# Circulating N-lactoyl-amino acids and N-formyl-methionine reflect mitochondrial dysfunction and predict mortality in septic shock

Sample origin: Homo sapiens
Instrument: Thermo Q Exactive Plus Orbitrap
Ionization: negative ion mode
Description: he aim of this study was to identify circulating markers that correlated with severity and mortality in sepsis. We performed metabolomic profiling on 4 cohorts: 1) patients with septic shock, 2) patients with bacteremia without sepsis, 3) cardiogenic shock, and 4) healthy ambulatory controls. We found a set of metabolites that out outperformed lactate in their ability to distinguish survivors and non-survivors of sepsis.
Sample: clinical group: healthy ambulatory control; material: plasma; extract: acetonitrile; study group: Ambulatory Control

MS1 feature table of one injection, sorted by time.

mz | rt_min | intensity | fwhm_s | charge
192.060 | 5.16 | 1.3e5 | 8 | -
221.091 | 5.16 | 9.7e4 | 13 | -
90.010 | 5.16 | 6.9e4 | 37 | -
217.038 | 5.18 | 7.4e5 | 15 | 1
99.009 | 5.18 | 6.6e5 | 12 | -
183.069 | 5.18 | 6.4e5 | 13 | -
76.040 | 5.18 | 6.1e5 | 12 | -
231.082 | 5.18 | 5.9e5 | 12 | -
225.062 | 5.18 | 5.5e5 | 12 | -
102.046 | 5.18 | 5.0e5 | 10 | -
559.209 | 5.18 | 4.9e5 | 14 | -
364.136 | 5.18 | 3.9e5 | 7 | -
77.016 | 5.18 | 3.8e5 | 14 | -
272.098 | 5.18 | 3.7e5 | 12 | -
127.001 | 5.18 | 3.7e5 | 11 | -
92.038 | 5.18 | 3.2e5 | 5 | -
261.059 | 5.18 | 3.0e5 | 12 | -
94.039 | 5.18 | 3.0e5 | 12 | -
378.140 | 5.18 | 2.9e5 | 15 | -
117.033 | 5.18 | 2.7e5 | 10 | -
104.062 | 5.18 | 2.5e5 | 10 | -
120.045 | 5.18 | 2.3e5 | 7 | -
153.059 | 5.18 | 2.2e5 | 12 | -
183.061 | 5.18 | 2.1e5 | 14 | -
207.051 | 5.18 | 2.1e5 | 11 | -
271.067 | 5.18 | 2.0e5 | 12 | -
81.035 | 5.18 | 2.0e5 | 12 | -
152.056 | 5.18 | 2.0e5 | 7 | -
205.052 | 5.18 | 1.8e5 | 13 | -
321.080 | 5.18 | 1.8e5 | 14 | -
552.192 | 5.18 | 1.5e5 | 14 | -
76.028 | 5.18 | 1.4e5 | 8 | -
108.030 | 5.18 | 1.3e5 | 16 | -
116.026 | 5.18 | 1.2e5 | 8 | -
192.088 | 5.18 | 9.2e4 | 14 | -
235.020 | 5.18 | 9.0e4 | 9 | -
156.067 | 5.18 | 8.6e4 | 12 | -
92.026 | 5.18 | 8.0e4 | 17 | -
227.087 | 5.20 | 7.0e5 | 12 | -
259.077 | 5.20 | 5.8e5 | 14 | -
253.057 | 5.20 | 5.6e5 | 14 | -
117.019 | 5.20 | 5.6e5 | 19 | -
553.189 | 5.20 | 5.5e5 | 13 | -
195.051 | 5.20 | 5.4e5 | 18 | -
439.161 | 5.20 | 5.1e5 | 5 | -
282.084 | 5.20 | 3.4e5 | 6 | -
92.032 | 5.20 | 3.4e5 | 9 | -
120.057 | 5.20 | 3.3e5 | 13 | -
324.073 | 5.20 | 3.1e5 | 5 | -
370.156 | 5.20 | 3.0e5 | 10 | -
128.005 | 5.20 | 2.8e5 | 10 | -
181.029 | 5.20 | 2.6e5 | 5 | -
220.947 | 5.20 | 2.1e5 | 14 | -
277.087 | 5.20 | 1.9e5 | 13 | -
407.096 | 5.20 | 1.9e5 | 13 | -
547.169 | 5.20 | 1.6e5 | 12 | -
111.009 | 5.20 | 1.6e5 | 25 | -
313.105 | 5.20 | 1.5e5 | 10 | -
171.041 | 5.20 | 1.5e5 | 5 | -
156.050 | 5.20 | 1.2e5 | 9 | -
113.989 | 5.20 | 1.2e5 | 5 | -
134.036 | 5.20 | 1.1e5 | 14 | -
310.658 | 5.20 | 1.1e5 | 5 | -
112.040 | 5.20 | 1.1e5 | 27 | -
201.088 | 5.20 | 9.6e4 | 14 | -
110.025 | 5.20 | 9.3e4 | 39 | -
115.004 | 5.20 | 6.5e4 | 12 | -
223.020 | 5.22 | 5.5e5 | 18 | -
495.224 | 5.22 | 5.3e5 | 5 | -
321.113 | 5.22 | 5.0e5 | 9 | -
315.093 | 5.22 | 4.7e5 | 11 | -
288.140 | 5.22 | 2.9e5 | 5 | -
215.068 | 5.22 | 2.9e5 | 6 | -
214.930 | 5.22 | 2.4e5 | 11 | -
282.120 | 5.22 | 2.3e5 | 5 | -
377.146 | 5.22 | 2.2e5 | 14 | -
371.126 | 5.22 | 2.0e5 | 15 | -
162.041 | 5.22 | 1.8e5 | 6 | -
118.918 | 5.22 | 1.8e5 | 13 | -
558.211 | 5.22 | 1.7e5 | 13 | -
381.150 | 5.22 | 1.7e5 | 8 | -
307.084 | 5.22 | 1.7e5 | 13 | -
298.100 | 5.22 | 1.2e5 | 5 | -
221.071 | 5.22 | 1.1e5 | 6 | -
124.040 | 5.22 | 9.7e4 | 25 | -
159.030 | 5.22 | 9.5e4 | 12 | -
157.087 | 5.22 | 6.6e4 | 16 | -
132.067 | 5.24 | 4.4e5 | 6 | -
348.140 | 5.24 | 4.1e5 | 6 | -
193.072 | 5.24 | 4.0e5 | 6 | -
125.018 | 5.24 | 2.3e5 | 5 | -
204.051 | 5.24 | 1.2e5 | 16 | -
125.036 | 5.24 | 8.7e4 | 8 | -
166.984 | 5.24 | 8.1e4 | 12 | -
119.032 | 5.24 | 6.8e4 | 11 | -
271.006 | 5.26 | 4.5e5 | 7 | -
342.119 | 5.26 | 4.4e5 | 6 | -
158.082 | 5.26 | 3.6e5 | 6 | -
124.015 | 5.26 | 3.4e5 | 4 | -
160.089 | 5.26 | 2.7e5 | 5 | -
353.105 | 5.26 | 2.4e5 | 4 | -
217.108 | 5.26 | 2.2e5 | 6 | -
353.009 | 5.26 | 2.0e5 | 4 | -
256.094 | 5.26 | 1.7e5 | 5 | -
275.054 | 5.26 | 1.4e5 | 6 | -
117.929 | 5.26 | 1.4e5 | 15 | -
141.031 | 5.26 | 6.7e4 | 12 | -
283.030 | 5.26 | 5.1e4 | 6 | -
111.031 | 5.26 | 4.0e4 | 9 | -
145.014 | 5.28 | 6.8e5 | 6 | -
256.991 | 5.28 | 6.0e5 | 5 | -
224.980 | 5.28 | 5.1e5 | 7 | -
347.085 | 5.28 | 4.5e5 | 6 | -
278.981 | 5.28 | 2.5e5 | 5 | -
245.043 | 5.28 | 2.1e5 | 6 | -
285.002 | 5.28 | 2.1e5 | 5 | -
200.986 | 5.28 | 1.9e5 | 5 | -
226.977 | 5.28 | 1.9e5 | 5 | -
96.960 | 5.28 | 1.7e5 | 5 | -
88.988 | 5.28 | 1.5e5 | 7 | -
174.041 | 5.28 | 1.4e5 | 16 | -
172.025 | 5.28 | 1.3e5 | 5 | -
92.928 | 5.28 | 1.2e5 | 8 | -
140.010 | 5.28 | 1.2e5 | 5 | -
264.035 | 5.28 | 8.4e4 | 7 | -
140.030 | 5.28 | 7.3e4 | 6 | -
172.958 | 5.28 | 6.7e4 | 10 | -
134.895 | 5.30 | 6.7e5 | 5 | -
547.042 | 5.30 | 6.1e5 | 5 | -
266.946 | 5.30 | 5.7e5 | 5 | -
209.067 | 5.30 | 4.1e5 | 6 | -
331.053 | 5.30 | 3.4e5 | 5 | -
372.042 | 5.30 | 3.2e5 | 5 | -
737.052 | 5.30 | 3.2e5 | 5 | -
211.028 | 5.30 | 2.8e5 | 10 | -
112.999 | 5.30 | 2.5e5 | 7 | -
187.098 | 5.30 | 2.4e5 | 6 | -
122.000 | 5.30 | 2.1e5 | 5 | -
373.006 | 5.30 | 1.8e5 | 5 | -
87.020 | 5.30 | 1.7e5 | 11 | -
379.013 | 5.30 | 1.7e5 | 5 | -
562.052 | 5.30 | 1.3e5 | 5 | -
199.011 | 5.30 | 9.1e4 | 5 | -
138.020 | 5.30 | 7.1e4 | 16 | -
123.009 | 5.30 | 6.6e4 | 14 | -
156.001 | 5.30 | 5.3e4 | 6 | -
94.030 | 5.30 | 5.1e4 | 11 | -
346.079 | 5.30 | 4.4e4 | 5 | -
155.002 | 5.32 | 7.1e5 | 78 | -
103.040 | 5.32 | 6.3e5 | 27 | -
328.103 | 5.32 | 5.9e5 | 6 | -
189.003 | 5.32 | 5.6e5 | 7 | -
194.906 | 5.32 | 1.7e5 | 5 | -
230.017 | 5.32 | 1.0e5 | 5 | -
166.996 | 5.32 | 8.2e4 | 7 | -
126.031 | 5.32 | 6.6e4 | 14 | -
251.004 | 5.32 | 4.2e4 | 5 | -
130.023 | 5.32 | 3.7e4 | 6 | -
147.030 | 5.34 | 3.8e5 | 24 | -
88.041 | 5.34 | 2.6e5 | 5 | -
325.040 | 5.34 | 2.0e5 | 5 | -
293.069 | 5.34 | 1.7e5 | 4 | -
337.095 | 5.34 | 1.0e5 | 6 | -
96.970 | 5.34 | 7.5e4 | 17 | -
135.971 | 5.34 | 3.0e4 | 5 | -
157.062 | 5.36 | 3.1e5 | 5 | -
160.062 | 5.36 | 2.4e5 | 5 | -
115.051 | 5.36 | 5.2e4 | 4 | -
236.861 | 5.38 | 3.3e5 | 5 | -
220.887 | 5.38 | 5.9e4 | 9 | -
94.981 | 5.41 | 2.0e5 | 12 | -
84.009 | 5.41 | 1.3e5 | 5 | -
122.025 | 5.41 | 1.1e5 | 9 | -
95.986 | 5.41 | 1.0e5 | 5 | -
146.082 | 5.41 | 9.6e4 | 8 | -
296.882 | 5.41 | 8.3e4 | 5 | -
141.067 | 5.41 | 6.0e4 | 5 | -
106.041 | 5.41 | 5.6e4 | 12 | -
492.837 | 5.41 | 5.0e4 | 5 | -
84.029 | 5.41 | 4.7e4 | 12 | -
352.867 | 5.41 | 4.5e4 | 7 | -
181.072 | 5.43 | 3.6e5 | 6 | -
350.870 | 5.43 | 1.9e5 | 8 | -
244.113 | 5.43 | 1.8e5 | 6 | -
313.114 | 5.43 | 6.4e4 | 6 | -
231.082 | 5.43 | 5.7e4 | 6 | -
72.970 | 5.43 | 5.5e4 | 5 | -
118.051 | 5.43 | 5.0e4 | 9 | -
187.001 | 5.44 | 5.1e5 | 7 | -
337.054 | 5.44 | 4.9e5 | 6 | -
343.074 | 5.44 | 4.3e5 | 6 | -
190.011 | 5.44 | 3.8e5 | 7 | -
289.033 | 5.44 | 2.7e5 | 5 | -
238.093 | 5.44 | 2.1e5 | 6 | -
200.033 | 5.44 | 2.1e5 | 5 | -
127.051 | 5.44 | 1.8e5 | 6 | -
233.007 | 5.44 | 1.3e5 | 6 | -
283.053 | 5.44 | 1.2e5 | 5 | -
435.031 | 5.44 | 1.1e5 | 10 | -
217.012 | 5.44 | 1.1e5 | 5 | -
214.049 | 5.44 | 1.1e5 | 7 | -
212.033 | 5.44 | 9.9e4 | 10 | -
201.017 | 5.44 | 9.7e4 | 10 | -
441.051 | 5.44 | 9.5e4 | 6 | -
168.991 | 5.44 | 8.8e4 | 4 | -
490.914 | 5.44 | 6.0e4 | 5 | -
254.891 | 5.44 | 4.5e4 | 6 | -
267.091 | 5.44 | 4.2e4 | 7 | -
129.968 | 5.44 | 4.0e4 | 6 | -
338.929 | 5.46 | 3.9e5 | 10 | -
238.994 | 5.46 | 3.7e5 | 9 | -
394.878 | 5.46 | 2.6e5 | 15 | -
160.968 | 5.46 | 2.1e5 | 16 | -
277.033 | 5.46 | 1.6e5 | 7 | -
240.952 | 5.46 | 1.5e5 | 13 | -
534.884 | 5.46 | 1.3e5 | 9 | -
448.847 | 5.46 | 8.1e4 | 6 | -
338.969 | 5.46 | 8.0e4 | 18 | -
644.800 | 5.46 | 6.5e4 | 7 | -
335.930 | 5.48 | 7.2e5 | 10 | -
744.853 | 5.48 | 6.1e5 | 6 | 1
336.971 | 5.48 | 6.0e5 | 12 | -
452.902 | 5.48 | 5.8e5 | 12 | 1
490.857 | 5.48 | 5.5e5 | 15 | -
784.787 | 5.48 | 4.8e5 | 9 | 1
97.977 | 5.48 | 4.5e5 | 13 | -
550.878 | 5.48 | 4.3e5 | 13 | 1
108.013 | 5.48 | 4.1e5 | 6 | -
434.948 | 5.48 | 3.7e5 | 7 | -
604.865 | 5.48 | 3.6e5 | 12 | -
356.940 | 5.48 | 3.5e5 | 10 | -
454.919 | 5.48 | 3.4e5 | 9 | -
436.906 | 5.48 | 3.2e5 | 7 | -
205.989 | 5.48 | 3.1e5 | 5 | -
354.925 | 5.48 | 3.1e5 | 12 | -
433.906 | 5.48 | 2.9e5 | 10 | -
552.896 | 5.48 | 2.5e5 | 7 | -
237.953 | 5.48 | 2.4e5 | 10 | -
882.765 | 5.48 | 2.4e5 | 9 | -
606.864 | 5.48 | 2.2e5 | 6 | -
532.925 | 5.48 | 1.9e5 | 6 | -
337.928 | 5.48 | 1.7e5 | 12 | -
134.944 | 5.48 | 1.6e5 | 16 | -
230.043 | 5.48 | 1.4e5 | 7 | -
650.876 | 5.48 | 1.4e5 | 8 | -
412.907 | 5.48 | 1.3e5 | 10 | -
531.884 | 5.48 | 1.3e5 | 7 | -
842.830 | 5.48 | 1.2e5 | 8 | -
340.927 | 5.48 | 1.2e5 | 10 | -
391.897 | 5.48 | 1.1e5 | 13 | -
122.960 | 5.48 | 1.1e5 | 12 | -
436.946 | 5.48 | 1.1e5 | 9 | -
844.828 | 5.48 | 1.0e5 | 6 | -
690.808 | 5.48 | 9.3e4 | 8 | -
435.905 | 5.48 | 8.9e4 | 9 | -
356.922 | 5.48 | 7.3e4 | 8 | -
199.170 | 5.48 | 6.7e4 | 26 | -
132.946 | 5.50 | 4.1e5 | 16 | -
228.028 | 5.50 | 3.9e5 | 8 | -
648.853 | 5.50 | 2.8e5 | 12 | 1
143.970 | 5.50 | 2.6e5 | 10 | -
187.109 | 5.50 | 2.0e5 | 6 | -
296.919 | 5.50 | 9.8e4 | 12 | -
884.760 | 5.50 | 8.9e4 | 9 | -
314.931 | 5.50 | 8.8e4 | 10 | -
285.085 | 5.50 | 6.4e4 | 7 | -
394.896 | 5.50 | 6.2e4 | 6 | -
239.951 | 5.50 | 4.7e4 | 6 | -
170.043 | 5.52 | 5.4e5 | 8 | -
678.912 | 5.52 | 3.4e5 | 7 | -
416.006 | 5.52 | 3.0e5 | 5 | -
582.934 | 5.52 | 2.9e5 | 7 | -
538.925 | 5.52 | 2.8e5 | 6 | -
675.902 | 5.52 | 2.4e5 | 7 | -
718.848 | 5.52 | 2.1e5 | 7 | -
776.890 | 5.52 | 1.8e5 | 5 | -
442.946 | 5.52 | 1.7e5 | 7 | -
424.917 | 5.52 | 1.7e5 | 7 | -
680.913 | 5.52 | 1.6e5 | 7 | -
606.952 | 5.52 | 1.5e5 | 5 | -
484.938 | 5.52 | 1.3e5 | 7 | -
344.969 | 5.52 | 1.3e5 | 6 | -
582.914 | 5.52 | 1.2e5 | 7 | -
190.025 | 5.52 | 1.2e5 | 6 | -
116.035 | 5.52 | 1.2e5 | 15 | -
813.815 | 5.52 | 1.0e5 | 5 | -
677.903 | 5.52 | 1.0e5 | 5 | -
159.055 | 5.52 | 9.7e4 | 14 | -
773.879 | 5.52 | 9.1e4 | 6 | -
519.883 | 5.52 | 9.1e4 | 6 | -
258.964 | 5.52 | 7.9e4 | 12 | -
483.945 | 5.52 | 7.8e4 | 7 | -
97.965 | 5.52 | 7.8e4 | 19 | -
486.955 | 5.52 | 6.7e4 | 5 | -
633.892 | 5.52 | 6.7e4 | 5 | -
342.971 | 5.54 | 7.4e5 | 7 | -
157.000 | 5.54 | 7.3e5 | 14 | -
173.054 | 5.54 | 7.2e5 | 8 | -
316.031 | 5.54 | 6.8e5 | 5 | -
172.012 | 5.54 | 6.3e5 | 7 | -
339.961 | 5.54 | 5.7e5 | 7 | -
410.998 | 5.54 | 5.7e5 | 5 | -
440.948 | 5.54 | 5.5e5 | 7 | -
156.980 | 5.54 | 5.1e5 | 10 | -
514.995 | 5.54 | 5.0e5 | 5 | -
169.002 | 5.54 | 4.9e5 | 7 | -
437.938 | 5.54 | 4.4e5 | 7 | -
175.012 | 5.54 | 3.9e5 | 8 | -
319.041 | 5.54 | 3.7e5 | 6 | -
609.962 | 5.54 | 3.3e5 | 6 | -
289.003 | 5.54 | 3.0e5 | 7 | -
93.055 | 5.54 | 3.0e5 | 6 | -
313.021 | 5.54 | 2.9e5 | 5 | -
508.975 | 5.54 | 2.9e5 | 5 | -
187.997 | 5.54 | 2.8e5 | 7 | -
147.017 | 5.54 | 2.6e5 | 6 | -
92.048 | 5.54 | 2.6e5 | 7 | -
612.972 | 5.54 | 2.6e5 | 5 | -
326.940 | 5.54 | 2.5e5 | 7 | -
202.080 | 5.54 | 2.4e5 | 6 | -
535.915 | 5.54 | 2.2e5 | 6 | -
144.007 | 5.54 | 2.0e5 | 8 | -
513.983 | 5.54 | 1.8e5 | 6 | -
89.038 | 5.54 | 1.7e5 | 7 | -
205.090 | 5.54 | 1.7e5 | 6 | -
715.837 | 5.54 | 1.7e5 | 7 | -
516.993 | 5.54 | 1.7e5 | 5 | -
439.936 | 5.54 | 1.6e5 | 5 | -
244.994 | 5.54 | 1.6e5 | 7 | -
446.045 | 5.54 | 1.6e5 | 5 | -
223.068 | 5.54 | 1.6e5 | 5 | -
219.051 | 5.54 | 1.5e5 | 5 | -
119.045 | 5.54 | 1.5e5 | 7 | -
419.016 | 5.54 | 1.5e5 | 5 | -
421.907 | 5.54 | 1.4e5 | 7 | -
187.014 | 5.54 | 1.4e5 | 5 | -
611.961 | 5.54 | 1.4e5 | 5 | -
707.939 | 5.54 | 1.3e5 | 5 | -
341.959 | 5.54 | 1.3e5 | 7 | -
481.928 | 5.54 | 1.2e5 | 6 | -
257.055 | 5.54 | 1.2e5 | 7 | -
720.847 | 5.54 | 1.1e5 | 6 | -
171.006 | 5.54 | 9.2e4 | 13 | -
617.860 | 5.54 | 8.6e4 | 7 | -
328.900 | 5.54 | 6.8e4 | 9 | -
260.076 | 5.56 | 5.6e5 | 6 | -
191.007 | 5.56 | 3.6e5 | 7 | -
352.954 | 5.56 | 3.3e5 | 8 | -
172.002 | 5.56 | 3.2e5 | 8 | -
260.084 | 5.56 | 3.1e5 | 5 | -
170.033 | 5.56 | 3.0e5 | 7 | -
157.003 | 5.56 | 2.8e5 | 12 | -
156.969 | 5.56 | 2.7e5 | 8 | -
160.993 | 5.56 | 2.5e5 | 12 | -
167.023 | 5.56 | 1.3e5 | 5 | -
241.984 | 5.56 | 1.3e5 | 8 | -
522.893 | 5.56 | 1.3e5 | 6 | -
293.919 | 5.56 | 1.2e5 | 16 | -
313.936 | 5.56 | 7.2e4 | 13 | -
636.902 | 5.56 | 6.2e4 | 5 | -
134.047 | 5.56 | 6.2e4 | 27 | -
383.951 | 5.56 | 5.9e4 | 5 | -
144.045 | 5.56 | 5.5e4 | 15 | -
257.066 | 5.58 | 5.2e5 | 5 | -
263.095 | 5.58 | 3.9e5 | 6 | -
219.038 | 5.58 | 3.0e5 | 7 | -
326.016 | 5.58 | 1.9e5 | 5 | -
323.930 | 5.58 | 1.9e5 | 8 | -
427.012 | 5.58 | 1.5e5 | 5 | -
168.078 | 5.58 | 1.4e5 | 11 | -
214.956 | 5.58 | 1.4e5 | 15 | -
329.035 | 5.58 | 1.4e5 | 6 | -
620.871 | 5.58 | 1.3e5 | 7 | -
222.048 | 5.58 | 1.1e5 | 8 | -
230.037 | 5.58 | 1.1e5 | 5 | -
159.077 | 5.58 | 1.0e5 | 12 | -
393.883 | 5.58 | 8.4e4 | 15 | -
210.029 | 5.58 | 8.0e4 | 5 | -
742.777 | 5.58 | 6.1e4 | 12 | -
268.104 | 5.60 | 6.6e5 | 8 | -
274.124 | 5.60 | 6.2e5 | 9 | -
129.019 | 5.60 | 5.0e5 | 5 | -
248.000 | 5.60 | 4.7e5 | 5 | -
145.062 | 5.60 | 3.0e5 | 7 | -
256.947 | 5.60 | 2.3e5 | 15 | -
492.855 | 5.60 | 2.1e5 | 15 | -
244.113 | 5.60 | 1.5e5 | 6 | -
139.994 | 5.60 | 1.5e5 | 16 | -
265.075 | 5.60 | 8.9e4 | 7 | -
113.036 | 5.60 | 6.9e4 | 30 | -
142.051 | 5.60 | 6.2e4 | 8 | -
271.070 | 5.62 | 5.2e5 | 5 | -
179.038 | 5.62 | 4.5e5 | 6 | -
196.926 | 5.62 | 1.8e5 | 19 | -
116.047 | 5.62 | 1.5e5 | 5 | -
214.023 | 5.62 | 1.2e5 | 5 | -
394.859 | 5.62 | 1.1e5 | 12 | -
159.973 | 5.62 | 8.8e4 | 16 | -
546.823 | 5.62 | 6.9e4 | 6 | -
352.868 | 5.62 | 6.0e4 | 5 | -
